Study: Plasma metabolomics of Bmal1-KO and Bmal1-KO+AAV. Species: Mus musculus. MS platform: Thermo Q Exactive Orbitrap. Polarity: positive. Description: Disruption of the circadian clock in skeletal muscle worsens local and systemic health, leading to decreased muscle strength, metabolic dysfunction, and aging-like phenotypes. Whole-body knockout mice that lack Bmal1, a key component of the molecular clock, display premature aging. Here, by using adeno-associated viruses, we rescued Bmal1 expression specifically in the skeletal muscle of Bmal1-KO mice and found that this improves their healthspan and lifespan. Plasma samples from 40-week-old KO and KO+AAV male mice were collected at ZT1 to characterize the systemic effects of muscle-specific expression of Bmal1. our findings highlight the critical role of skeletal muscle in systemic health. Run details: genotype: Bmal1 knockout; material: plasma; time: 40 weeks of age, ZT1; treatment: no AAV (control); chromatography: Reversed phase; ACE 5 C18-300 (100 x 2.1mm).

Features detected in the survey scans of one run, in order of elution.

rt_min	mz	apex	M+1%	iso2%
6.31	584.169	2.8e5	-	-
6.31	331.163	2.7e5	-	-
6.31	159.065	1.4e5	-	-
6.31	155.080	5.4e5	-	-
6.31	125.097	5.4e5	-	-
6.31	121.078	5.2e5	-	-
6.31	79.054	3.9e5	-	-
6.31	81.521	3.8e5	-	-
6.31	118.065	3.3e5	-	-
6.31	397.109	2.5e5	-	-
6.31	250.038	2.3e5	-	-
6.31	156.966	1.7e5	-	-
6.31	91.054	8.1e5	-	-
6.31	70.013	4.1e5	-	-
6.31	91.028	1.9e5	-	-
6.32	77.039	9.2e5	-	-
6.32	74.024	2.0e5	-	-
6.32	78.046	1.7e5	-	-
6.32	211.053	1.7e5	-	-
6.32	190.085	2.4e5	-	-
6.32	173.102	1.6e5	-	-
6.32	104.062	3.1e5	-	-
6.32	169.094	3.1e5	-	-
6.32	162.998	2.2e5	-	-
6.33	119.073	1.4e5	-	-
6.33	94.045	2.0e5	-	-
6.33	137.069	1.9e5	-	-
6.33	183.080	1.4e5	-	-
6.33	91.028	1.4e5	-	-
6.34	174.148	4.8e5	-	-
6.34	220.182	1.6e5	-	-
6.34	158.027	1.3e5	-	-
6.34	83.038	1.1e5	-	-
6.35	271.091	2.3e5	-	-
6.35	91.028	1.3e5	-	-
6.35	163.112	1.0e5	-	-
6.35	158.003	6.5e5	6	-
6.36	79.018	7.2e5	-	-
6.36	293.073	4.1e5	10	-
6.36	134.060	1.1e5	-	-
6.36	171.112	1.0e5	-	-
6.37	146.117	2.1e5	-	-
6.37	341.062	2.0e5	20	-
6.37	325.088	5.8e5	14	-
6.37	141.054	4.4e5	9	-
6.37	238.070	2.1e5	14	-
6.37	176.070	1.3e5	-	-
6.38	188.091	1.5e5	-	-
6.39	108.081	6.3e5	9	-
6.39	89.108	1.1e5	-	-
6.40	169.097	4.0e5	8	-
6.40	342.117	2.7e5	17	-
6.40	359.144	1.6e5	17	-
6.40	364.099	1.3e5	21	-
6.41	83.038	1.1e5	-	-
6.42	310.127	1.9e5	18	-
6.42	212.091	3.5e5	11	-
6.43	82.538	9.2e5	-	-
6.46	146.117	8.7e5	9	-
6.46	168.099	3.4e5	6	-
6.47	178.089	3.1e5	8	-
6.47	222.079	2.0e5	10	-
6.47	111.044	2.8e5	7	-
6.47	309.057	1.4e5	12	-
6.47	251.054	1.2e5	14	-
6.48	304.102	1.8e5	12	-
6.48	113.035	1.5e5	-	-
6.48	238.070	1.6e5	-	-
6.48	176.070	1.4e5	12	-
6.51	159.065	1.2e5	-	-
6.52	88.024	5.3e5	-	-
6.54	202.143	1.2e5	-	-
6.54	136.076	1.4e5	-	-
6.55	192.065	5.6e5	12	-
6.57	160.096	8.3e5	6	-
6.58	100.076	3.5e5	8	-
6.58	123.080	3.4e5	-	-
6.58	231.133	2.4e5	11	-
6.58	182.078	2.0e5	-	-
6.59	115.039	1.1e5	-	-
6.61	153.040	2.1e5	-	-
6.61	285.082	1.8e5	10	-
6.62	140.107	5.6e5	9	-
6.62	313.139	1.4e5	19	-
6.62	194.117	7.5e5	-	-
6.62	238.633	2.5e5	26	-
6.62	158.081	1.5e5	-	-
6.64	325.088	1.3e5	13	-
6.64	166.122	1.1e5	-	-
6.65	144.102	1.8e5	-	-
6.67	303.070	1.5e5	14	-
6.68	338.086	1.3e5	20	-
6.68	265.079	8.3e5	11	-
6.68	117.055	4.1e5	6	-
6.68	243.096	2.4e5	17	-
6.68	99.044	2.3e5	7	-
6.68	170.544	2.2e5	14	-
6.68	257.062	1.7e5	11	-
6.69	284.146	2.1e5	14	-
6.69	185.115	1.7e5	-	-
